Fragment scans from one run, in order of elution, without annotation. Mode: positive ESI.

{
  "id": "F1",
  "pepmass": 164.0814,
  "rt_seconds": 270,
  "Mz": [77.041,95.051,105.036,106.039],
  "abundance": [21,11,100,8]
}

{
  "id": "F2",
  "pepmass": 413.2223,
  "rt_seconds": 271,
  "Mz": [91.056,105.036,107.087,123.081,125.098,131.090,135.081,149.061,149.099,179.003,209.119,231.101,291.124,351.149,352.148,411.173,411.209,413.221],
  "abundance": [6,6,8,6,8,6,6,24,20,7,8,5,17,26,8,15,20,100]
}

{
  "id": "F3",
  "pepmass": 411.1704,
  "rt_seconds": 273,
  "Mz": [105.036,105.073,107.087,123.086,125.097,133.102,135.081,149.062,149.099,227.067,231.101,291.127,351.149,352.152,408.223,409.225,409.263,411.171],
  "abundance": [15,13,17,13,18,15,20,13,57,13,29,35,100,19,14,74,72,72]
}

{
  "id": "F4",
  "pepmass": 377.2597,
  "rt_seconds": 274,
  "Mz": [81.072,83.087,97.102,105.036,107.087,125.098,143.109,149.063,160.993,179.005,197.017,215.026,217.147,218.150,258.106,295.091,313.100,359.249],
  "abundance": [14,13,40,31,29,82,29,15,18,26,22,21,100,16,91,26,19,40]
}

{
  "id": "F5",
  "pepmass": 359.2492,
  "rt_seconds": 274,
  "Mz": [95.088,105.035,107.088,119.087,149.063,151.076,160.993,163.078,179.005,191.065,197.015,215.025,258.103,259.088,277.079,295.091,313.102,357.172],
  "abundance": [12,100,16,13,17,12,38,42,60,12,34,23,63,10,11,36,14,13]
}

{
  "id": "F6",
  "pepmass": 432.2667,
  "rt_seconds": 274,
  "Mz": [105.036,107.088,125.099,135.083,160.994,163.078,170.120,171.105,179.005,191.062,197.015,215.026,227.129,233.082,245.143,258.108,261.114,295.090],
  "abundance": [48,40,100,41,53,49,67,36,54,30,31,39,31,28,63,34,32,53]
}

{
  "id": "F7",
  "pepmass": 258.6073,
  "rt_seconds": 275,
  "Mz": [77.041,105.035,106.039,112.993,160.994,161.997,163.078,164.082,165.996,179.005,180.008,184.007,191.063,193.020,197.015,198.018,215.026,216.029],
  "abundance": [5,100,11,5,68,5,27,5,8,67,6,5,5,6,71,6,57,5]
}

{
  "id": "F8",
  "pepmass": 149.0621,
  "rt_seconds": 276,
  "Mz": [77.041,91.053,95.051,105.036,105.073,106.044,149.061],
  "abundance": [23,6,11,100,4,5,15]
}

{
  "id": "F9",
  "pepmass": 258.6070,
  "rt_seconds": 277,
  "Mz": [105.035,106.038,112.993,115.008,147.986,160.994,161.996,163.078,165.996,179.004,180.007,184.007,193.019,197.015,198.019,211.031,215.026,216.030],
  "abundance": [100,11,6,4,5,52,5,22,6,56,5,6,4,59,5,5,48,5]
}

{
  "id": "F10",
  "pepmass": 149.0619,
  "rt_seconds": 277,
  "Mz": [77.040,95.052,105.036,106.038,149.062],
  "abundance": [17,7,100,6,16]
}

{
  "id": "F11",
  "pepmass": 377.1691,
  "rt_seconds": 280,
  "Mz": [105.036,145.073,160.994,173.052,179.005,191.062,197.016,197.086,198.020,206.092,209.072,215.027,258.105,259.109,277.080,295.091,296.095,313.102],
  "abundance": [33,10,51,12,57,17,61,27,5,12,11,60,100,6,33,66,9,28]
}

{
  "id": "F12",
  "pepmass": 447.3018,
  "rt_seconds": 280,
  "Mz": [97.103,105.037,123.083,125.098,160.993,163.079,171.105,179.005,189.116,201.116,227.132,239.131,245.143,261.114,335.188,413.223,445.284,447.302],
  "abundance": [2,4,3,5,1,8,4,2,3,2,13,2,3,3,2,4,2,100]
}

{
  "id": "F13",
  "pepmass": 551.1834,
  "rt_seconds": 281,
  "Mz": [160.994,179.005,197.016,215.026,237.048,255.060,277.080,295.091,296.095,313.057,313.102,314.106,315.055,331.068,332.072,333.066,399.120,515.207],
  "abundance": [25,32,39,40,7,7,31,100,12,34,77,12,12,77,12,29,8,11]
}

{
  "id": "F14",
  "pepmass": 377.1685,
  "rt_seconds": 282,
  "Mz": [105.036,145.072,160.994,163.079,173.051,179.004,191.062,197.016,197.087,206.090,209.072,215.026,216.029,258.105,277.080,295.091,296.093,313.100],
  "abundance": [39,11,56,6,12,65,21,67,30,15,11,72,6,100,36,73,11,29]
}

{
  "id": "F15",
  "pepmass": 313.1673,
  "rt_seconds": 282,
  "Mz": [93.071,105.035,107.088,149.062,149.098,150.067,160.994,179.004,197.017,215.026,313.167],
  "abundance": [4,51,6,100,5,5,12,13,15,10,43]
}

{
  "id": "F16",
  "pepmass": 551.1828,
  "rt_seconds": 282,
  "Mz": [160.994,179.004,197.016,215.028,255.059,261.111,277.079,295.090,296.094,313.057,313.102,314.105,315.054,331.068,332.070,333.066,515.208,549.311],
  "abundance": [22,27,46,46,9,8,35,100,14,35,95,13,14,100,11,32,10,14]
}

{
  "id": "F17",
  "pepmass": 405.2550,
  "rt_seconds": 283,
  "Mz": [81.072,97.103,98.107,107.087,125.098,126.101,143.108,153.093,171.104,172.106,189.115,197.013,217.147,218.150,227.131,245.142,369.232,387.241],
  "abundance": [7,45,6,16,100,8,15,14,55,7,32,8,71,9,46,62,7,12]
}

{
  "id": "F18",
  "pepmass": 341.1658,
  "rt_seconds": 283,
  "Mz": [91.055,95.089,105.036,106.038,149.061,153.061,160.992,163.077,179.004,191.059,197.013,209.051,215.027,227.062,227.099,245.072,253.019,263.086],
  "abundance": [10,14,100,12,11,10,12,51,10,8,12,20,11,21,8,35,13,16]
}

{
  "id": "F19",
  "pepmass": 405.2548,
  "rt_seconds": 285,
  "Mz": [83.088,97.103,107.087,125.098,126.102,135.083,143.108,153.093,171.104,172.107,189.115,217.146,227.131,228.134,245.142,369.232,387.242,388.247],
  "abundance": [16,49,21,100,9,9,10,21,72,9,46,60,62,10,75,20,47,12]
}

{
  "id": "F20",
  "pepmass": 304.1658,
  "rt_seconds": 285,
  "Mz": [105.036,125.063,145.104,160.994,171.035,173.053,179.005,183.100,197.015,211.066,215.025,229.075,231.092,247.091,251.100,269.111,287.123,295.091],
  "abundance": [64,19,21,83,31,19,100,48,82,35,79,58,29,39,25,67,49,21]
}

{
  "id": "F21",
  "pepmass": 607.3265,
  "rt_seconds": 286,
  "Mz": [229.079,247.087,261.114,269.112,287.120,333.181,351.191,365.139,366.143,367.148,367.213,369.201,370.206,387.212,388.216,443.206,605.314,607.334],
  "abundance": [7,8,26,9,9,6,10,8,17,9,7,100,12,84,23,5,8,12]
}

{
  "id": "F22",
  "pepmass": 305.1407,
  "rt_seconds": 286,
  "Mz": [101.062,105.036,105.073,129.069,147.118,157.104,160.993,179.004,183.102,191.062,197.015,211.073,215.026,247.089,251.096,269.113,271.128,305.141],
  "abundance": [7,9,9,7,7,10,17,22,30,9,27,9,11,8,7,7,7,100]
}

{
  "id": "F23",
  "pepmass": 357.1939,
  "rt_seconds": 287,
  "Mz": [93.072,95.051,95.087,105.035,107.087,119.087,121.031,123.081,137.098,141.093,149.061,163.078,175.114,179.005,199.137,215.028,277.219,357.193],
  "abundance": [10,8,10,12,8,6,7,6,7,7,8,19,14,13,6,9,8,100]
}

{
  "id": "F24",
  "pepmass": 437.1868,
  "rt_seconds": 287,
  "Mz": [105.036,125.062,145.101,175.115,213.117,251.130,261.112,291.199,317.144,377.164,377.240,417.238,417.268,434.231,434.269,435.171,435.243,435.277],
  "abundance": [10,7,7,8,6,7,9,7,11,24,7,7,15,9,11,93,87,100]
}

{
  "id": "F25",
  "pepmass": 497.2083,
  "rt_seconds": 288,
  "Mz": [117.072,175.115,259.098,261.114,262.117,317.140,377.162,437.185,497.208],
  "abundance": [5,4,5,100,11,4,7,12,10]
}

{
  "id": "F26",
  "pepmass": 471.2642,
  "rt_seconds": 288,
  "Mz": [233.081,259.096,261.113,262.117,469.249,471.264],
  "abundance": [22,7,100,20,6,37]
}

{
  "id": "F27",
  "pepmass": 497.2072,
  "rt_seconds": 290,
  "Mz": [95.051,117.072,133.102,157.103,175.114,257.118,259.097,260.100,261.113,262.117,317.141,377.162,378.165,437.185,438.189,497.206],
  "abundance": [4,10,5,4,15,8,53,8,100,10,13,24,6,38,11,28]
}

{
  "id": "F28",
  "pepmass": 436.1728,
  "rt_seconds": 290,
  "Mz": [105.072,129.072,131.087,133.103,142.080,157.104,175.114,176.117,235.136,236.140,243.086,317.141,347.120,377.163,378.166,433.227,433.260,436.173],
  "abundance": [5,5,7,11,5,5,42,6,80,12,5,23,5,72,11,8,6,100]
}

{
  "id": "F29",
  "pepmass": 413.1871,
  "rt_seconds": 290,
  "Mz": [89.063,105.035,117.072,123.081,125.098,131.088,133.102,147.081,147.118,149.061,150.065,151.113,157.104,175.115,235.134,261.111],
  "abundance": [7,19,11,4,4,8,11,5,4,100,12,4,5,21,10,9]
}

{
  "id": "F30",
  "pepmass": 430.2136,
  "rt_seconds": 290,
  "Mz": [97.102,105.035,105.072,123.083,125.098,135.082,149.062,171.104,175.114,189.112,213.115,227.132,235.136,245.141,261.113,397.233,427.233,428.243],
  "abundance": [18,22,15,14,55,14,100,57,37,20,20,78,73,81,15,13,17,15]
}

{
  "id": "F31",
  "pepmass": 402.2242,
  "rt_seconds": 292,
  "Mz": [95.089,97.103,105.074,107.088,121.104,125.097,141.095,149.060,149.098,155.106,167.109,171.106,227.133,233.086,245.071,245.139,301.100,402.225],
  "abundance": [10,8,7,20,7,13,7,8,13,7,56,9,11,8,7,12,7,100]
}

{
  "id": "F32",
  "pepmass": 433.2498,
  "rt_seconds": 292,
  "Mz": [83.087,97.103,107.088,125.098,126.101,135.083,143.108,153.093,171.104,172.107,189.114,227.131,228.134,245.142,246.145,397.227,415.239],
  "abundance": [7,30,11,75,7,8,5,9,63,6,43,100,12,87,11,10,13]
}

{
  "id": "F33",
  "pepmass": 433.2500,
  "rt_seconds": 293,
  "Mz": [83.087,97.103,107.087,125.098,126.100,135.083,143.109,153.093,171.104,189.115,190.118,227.131,228.134,235.138,245.141,246.145,397.228,415.239],
  "abundance": [6,39,9,79,7,11,8,9,63,41,7,100,13,6,95,11,8,9]
}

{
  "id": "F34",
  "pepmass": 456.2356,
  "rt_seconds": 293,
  "Mz": [97.103,107.087,125.098,143.108,165.094,171.104,189.115,211.096,215.130,227.131,233.080,245.140,261.116,267.123,268.126,285.127,453.220,456.235],
  "abundance": [11,8,31,7,8,17,15,68,36,15,7,33,8,81,7,9,10,100]
}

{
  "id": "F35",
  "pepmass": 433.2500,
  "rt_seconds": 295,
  "Mz": [83.087,97.103,107.087,125.098,126.101,135.082,143.109,153.093,171.103,172.107,189.114,227.130,228.134,245.141,246.145,397.226,415.238,416.242],
  "abundance": [5,22,9,55,6,6,5,7,44,4,27,100,14,49,8,11,18,6]
}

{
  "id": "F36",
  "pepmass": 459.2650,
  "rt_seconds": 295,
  "Mz": [125.099,171.103,215.131,261.113,456.235,457.237],
  "abundance": [6,6,16,10,100,33]
}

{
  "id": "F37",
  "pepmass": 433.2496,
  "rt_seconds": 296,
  "Mz": [83.087,97.103,107.087,125.098,126.101,135.082,153.093,171.104,172.107,189.114,227.131,228.134,245.141,246.145,397.228,415.238,416.241],
  "abundance": [5,24,8,59,6,5,9,44,4,30,100,13,44,6,11,15,5]
}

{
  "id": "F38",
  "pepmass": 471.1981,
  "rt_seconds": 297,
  "Mz": [125.098,171.105,209.053,227.061,227.130,233.081,245.073,245.140,259.092,261.113,262.116,263.084,283.089,301.100,302.104,319.109,469.250,471.198],
  "abundance": [6,5,11,28,13,31,50,6,6,100,14,44,16,34,7,13,7,44]
}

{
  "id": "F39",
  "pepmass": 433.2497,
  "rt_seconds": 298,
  "Mz": [83.087,97.102,107.087,125.098,126.100,135.082,143.109,153.093,171.104,172.107,189.115,227.130,228.133,245.142,246.145,397.229,415.238,416.240],
  "abundance": [10,28,12,63,5,6,4,10,46,6,27,100,14,41,7,11,16,4]
}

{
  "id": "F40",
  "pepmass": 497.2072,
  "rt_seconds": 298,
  "Mz": [133.103,175.114,193.125,215.130,227.130,235.136,245.140,255.126,257.118,259.097,261.113,262.116,311.151,317.141,377.162,437.185,438.189,497.207],
  "abundance": [6,13,5,11,5,16,6,5,5,8,100,12,5,12,35,39,10,32]
}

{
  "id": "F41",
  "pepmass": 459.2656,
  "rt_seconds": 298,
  "Mz": [97.102,99.044,107.088,125.098,153.093,171.104,189.115,197.120,215.131,216.134,227.132,228.134,233.079,245.141,261.112,441.255,456.235,457.238],
  "abundance": [25,6,9,39,8,12,10,8,100,15,16,5,13,6,15,6,41,14]
}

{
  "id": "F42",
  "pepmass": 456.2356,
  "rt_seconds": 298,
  "Mz": [97.103,125.097,153.093,163.113,171.104,189.116,197.120,211.096,215.131,227.129,233.081,245.141,261.113,267.124,271.159,383.173,453.258,456.234],
  "abundance": [21,38,7,9,21,9,8,16,73,24,12,10,8,18,10,7,13,100]
}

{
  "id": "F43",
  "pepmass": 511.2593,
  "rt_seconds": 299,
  "Mz": [197.016,209.120,215.025,227.064,233.077,245.074,261.113,263.081,267.124,301.099,323.152,331.120,391.141,477.212,508.295,508.350,509.277,511.258],
  "abundance": [7,5,6,8,6,10,12,8,30,7,10,5,9,8,5,10,28,100]
}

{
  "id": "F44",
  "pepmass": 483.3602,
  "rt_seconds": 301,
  "Mz": [95.087,117.092,123.081,125.098,147.118,175.134,179.004,197.016,207.104,215.026,227.129,233.080,249.150,261.113,262.115,267.058,275.127,481.249],
  "abundance": [6,17,6,8,9,6,8,7,6,8,6,7,49,100,8,7,9,27]
}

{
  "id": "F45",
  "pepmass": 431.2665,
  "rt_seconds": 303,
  "Mz": [93.072,107.090,121.104,125.098,149.059,171.102,189.116,227.060,227.129,233.082,245.144,313.205,371.245,372.241,389.239,429.231,429.290,431.267],
  "abundance": [1,1,1,2,1,1,1,1,2,3,1,1,3,1,1,1,1,100]
}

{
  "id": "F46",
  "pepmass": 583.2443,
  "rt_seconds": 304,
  "Mz": [117.072,143.087,157.103,159.118,183.119,201.130,202.132,261.151,283.134,343.157,403.178,404.183,463.201,464.203,523.222,524.225,525.227,583.244],
  "abundance": [5,31,6,12,8,41,8,7,13,16,33,8,53,13,86,22,8,100]
}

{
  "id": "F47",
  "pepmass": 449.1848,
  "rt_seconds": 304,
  "Mz": [105.036,137.098,149.097,163.076,191.103,193.123,209.081,209.120,215.025,233.079,240.137,249.148,333.099,334.102,351.217,431.252,447.242,449.184],
  "abundance": [1,2,2,1,2,1,1,1,2,3,1,1,14,2,1,1,5,100]
}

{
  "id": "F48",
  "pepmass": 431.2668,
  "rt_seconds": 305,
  "Mz": [109.104,121.103,125.098,149.063,150.064,160.993,167.109,171.105,179.003,204.046,215.131,227.130,233.079,245.138,371.241,389.241,429.224,431.267],
  "abundance": [1,2,1,2,1,1,1,2,2,1,1,2,3,2,3,1,2,100]
}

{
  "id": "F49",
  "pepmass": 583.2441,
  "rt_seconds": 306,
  "Mz": [95.051,143.087,157.103,159.118,183.119,201.129,202.134,223.111,283.133,343.156,403.179,404.181,463.200,464.204,523.222,524.225,525.228,583.244],
  "abundance": [5,26,5,6,6,31,5,5,8,18,31,6,54,15,97,23,6,100]
}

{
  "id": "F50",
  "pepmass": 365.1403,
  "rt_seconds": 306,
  "Mz": [99.047,134.986,149.059,152.997,160.992,162.981,180.991,199.001,215.023,247.087,363.181,363.220,365.141],
  "abundance": [5,48,7,75,7,62,100,7,5,4,8,7,20]
}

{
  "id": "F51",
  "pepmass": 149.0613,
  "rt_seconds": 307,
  "Mz": [77.040,78.043,95.051,105.035,106.038,149.061],
  "abundance": [18,4,13,100,7,19]
}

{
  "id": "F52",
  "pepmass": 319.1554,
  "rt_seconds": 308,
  "Mz": [93.071,105.072,107.087,109.063,121.066,147.117,149.096,161.099,163.113,189.131,197.117,211.149,227.183,237.165,255.176,273.190,284.169,319.154],
  "abundance": [8,6,7,6,7,8,7,9,8,7,26,14,15,7,13,20,7,100]
}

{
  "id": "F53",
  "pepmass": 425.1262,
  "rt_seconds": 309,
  "Mz": [101.062,105.035,125.096,133.101,149.061,149.095,153.093,160.993,163.077,164.079,175.115,179.107,233.080,303.092,422.256,423.239,423.272,425.127],
  "abundance": [3,10,3,2,18,3,2,4,22,3,3,3,4,2,3,8,5,100]
}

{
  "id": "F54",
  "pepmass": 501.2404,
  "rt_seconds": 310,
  "Mz": [143.087,159.119,183.120,201.128,233.079,261.112,262.117],
  "abundance": [6,5,7,10,7,100,14]
}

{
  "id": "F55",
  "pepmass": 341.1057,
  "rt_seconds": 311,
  "Mz": [95.086,105.034,106.039,107.088,109.103,123.080,125.097,133.103,147.118,149.062,153.092,157.089,160.990,163.031,163.076,179.005,197.012,267.061],
  "abundance": [9,100,11,7,6,6,9,9,9,72,8,6,7,7,39,6,12,7]
}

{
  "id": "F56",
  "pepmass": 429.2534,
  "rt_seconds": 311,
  "Mz": [97.103,105.035,107.086,109.102,121.101,125.097,133.102,139.113,149.061,151.113,163.077,233.082,241.146,253.147,315.125,426.264,427.231,429.250],
  "abundance": [17,19,12,8,17,21,16,8,30,12,47,9,10,9,13,9,9,100]
}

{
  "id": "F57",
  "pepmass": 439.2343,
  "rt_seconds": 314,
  "Mz": [83.052,149.064,153.093,167.110,175.112,197.013,201.129,215.029,227.059,233.081,237.151,245.075,263.081,267.122,436.239,436.281,437.259,439.235],
  "abundance": [7,14,6,6,6,6,13,7,6,31,6,6,7,10,8,45,27,100]
}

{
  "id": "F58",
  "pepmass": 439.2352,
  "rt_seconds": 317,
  "Mz": [105.036,105.074,109.102,111.082,125.098,133.103,143.086,149.061,189.090,233.079,245.070,321.164,381.196,436.214,436.282,437.221,437.277,439.235],
  "abundance": [7,6,8,5,5,8,7,17,5,26,5,7,5,6,39,6,16,100]
}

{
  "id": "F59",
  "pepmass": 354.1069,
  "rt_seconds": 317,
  "Mz": [81.073,93.072,95.087,105.035,107.087,119.087,121.106,123.081,147.118,149.062,159.122,160.992,167.108,179.005,197.016,207.055,215.027,354.104],
  "abundance": [20,23,17,44,100,21,22,32,18,23,17,20,31,22,31,16,56,31]
}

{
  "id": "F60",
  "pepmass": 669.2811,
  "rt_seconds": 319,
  "Mz": [143.085,169.103,227.145,228.149,287.166,309.148,337.108,353.198,369.172,429.194,489.215,490.219,549.237,550.241,609.258,610.262,611.263,669.281],
  "abundance": [4,14,26,4,7,5,6,5,9,13,24,6,40,11,68,20,6,100]
}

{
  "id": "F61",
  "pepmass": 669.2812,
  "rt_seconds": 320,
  "Mz": [143.086,169.103,185.135,209.135,227.145,228.149,287.168,309.150,369.171,429.193,489.215,490.221,549.237,550.241,609.259,610.264,611.266,669.281],
  "abundance": [3,13,3,3,28,5,7,4,7,15,20,5,36,12,63,20,5,100]
}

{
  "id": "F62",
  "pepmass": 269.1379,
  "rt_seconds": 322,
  "Mz": [86.061,100.076,107.088,135.045,135.081,149.062,181.034,181.065,197.010,213.129,227.062,249.148,254.250,267.157,269.139],
  "abundance": [16,15,10,6,6,17,6,6,5,5,8,10,100,32,6]
}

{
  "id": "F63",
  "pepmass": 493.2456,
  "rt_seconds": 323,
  "Mz": [119.086,151.113,160.989,163.077,191.108,227.133,233.079,249.113,251.129,261.113,267.056,285.067,287.129,305.135,333.173,490.309,491.269,493.246],
  "abundance": [2,2,4,2,3,4,5,8,2,2,6,3,3,3,2,4,13,100]
}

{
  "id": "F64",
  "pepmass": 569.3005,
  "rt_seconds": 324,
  "Mz": [125.097,139.078,189.118,227.131,261.112,323.185,333.205,343.178,357.168,381.191,395.212,409.184,409.225,437.225,566.379,567.277,567.317,569.300],
  "abundance": [8,6,6,12,12,7,8,7,6,16,8,8,8,6,12,14,14,100]
}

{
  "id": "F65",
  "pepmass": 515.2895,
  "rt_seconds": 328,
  "Mz": [233.078,261.112,267.158,269.138,270.141,277.178,307.187,513.250],
  "abundance": [5,8,9,100,20,7,7,5]
}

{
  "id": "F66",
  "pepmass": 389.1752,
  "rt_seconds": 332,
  "Mz": [91.058,119.085,131.085,133.102,135.021,139.077,145.101,147.117,149.060,153.032,197.016,217.027,263.203,273.092,329.151,333.111,387.220,389.173],
  "abundance": [9,8,11,11,37,10,10,8,14,14,10,23,9,15,63,20,11,100]
}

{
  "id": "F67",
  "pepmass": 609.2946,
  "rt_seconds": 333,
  "Mz": [125.096,197.077,209.080,211.098,213.112,227.130,337.109,337.237,365.137,421.186,423.206,424.209,435.202,437.221,489.208,549.238,607.327,609.295],
  "abundance": [3,3,17,4,4,7,3,4,6,14,13,5,9,5,5,5,11,100]
}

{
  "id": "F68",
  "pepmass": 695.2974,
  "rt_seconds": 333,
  "Mz": [169.103,184.074,227.129,253.162,254.166,337.110,339.221,351.213,395.190,455.209,515.229,575.251,576.256,635.271,636.275,637.275,693.393,695.296],
  "abundance": [7,6,7,23,6,8,6,10,6,9,13,35,7,63,24,7,9,100]
}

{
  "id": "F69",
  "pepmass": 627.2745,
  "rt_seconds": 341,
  "Mz": [213.114,227.057,227.130,245.071,263.081,301.100,439.169,440.172,453.184,454.188,457.178,458.179,471.193,624.039,624.433,625.045,625.323,627.275],
  "abundance": [30,8,53,13,20,7,58,9,28,8,28,7,11,46,10,10,13,100]
}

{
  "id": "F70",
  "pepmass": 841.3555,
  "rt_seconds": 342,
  "Mz": [221.136,279.176,339.199,340.203,399.221,481.225,541.245,601.268,602.273,661.293,662.295,721.311,722.316,723.317,781.333,782.337,783.338,841.355],
  "abundance": [2,5,6,2,2,2,2,3,2,7,2,15,4,2,37,14,5,100]
}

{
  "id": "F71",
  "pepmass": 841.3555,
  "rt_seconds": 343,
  "Mz": [221.134,279.177,339.199,340.203,399.222,541.246,601.268,661.288,662.292,721.313,722.317,723.322,781.333,782.338,783.342,841.355],
  "abundance": [2,5,5,2,3,3,4,7,2,15,5,2,35,16,4,100]
}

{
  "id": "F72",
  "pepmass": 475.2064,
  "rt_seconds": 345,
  "Mz": [105.034,149.024,149.061,150.063,161.037,163.077,164.079,223.093,257.100,261.113,299.101,355.171,356.175,361.129,415.190,416.194,473.255,475.211],
  "abundance": [42,32,71,10,30,100,12,10,19,17,8,36,10,17,39,13,12,40]
}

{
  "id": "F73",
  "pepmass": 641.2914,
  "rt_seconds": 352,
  "Mz": [125.098,189.115,227.061,227.130,228.134,245.072,263.082,301.099,337.113,397.153,415.167,453.183,454.186,467.203,471.194,472.197,639.346,641.292],
  "abundance": [5,4,9,79,8,17,25,14,4,6,15,93,26,4,41,10,6,100]
}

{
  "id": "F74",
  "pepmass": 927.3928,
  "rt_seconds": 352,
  "Mz": [305.193,365.215,425.235,627.285,687.309,747.329,748.328,807.349,808.354,809.354,867.370,868.378,869.376,927.393],
  "abundance": [2,3,3,2,2,3,2,10,4,1,28,12,3,100]
}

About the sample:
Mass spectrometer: maXis
Sample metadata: dose: medium; material: swab
Data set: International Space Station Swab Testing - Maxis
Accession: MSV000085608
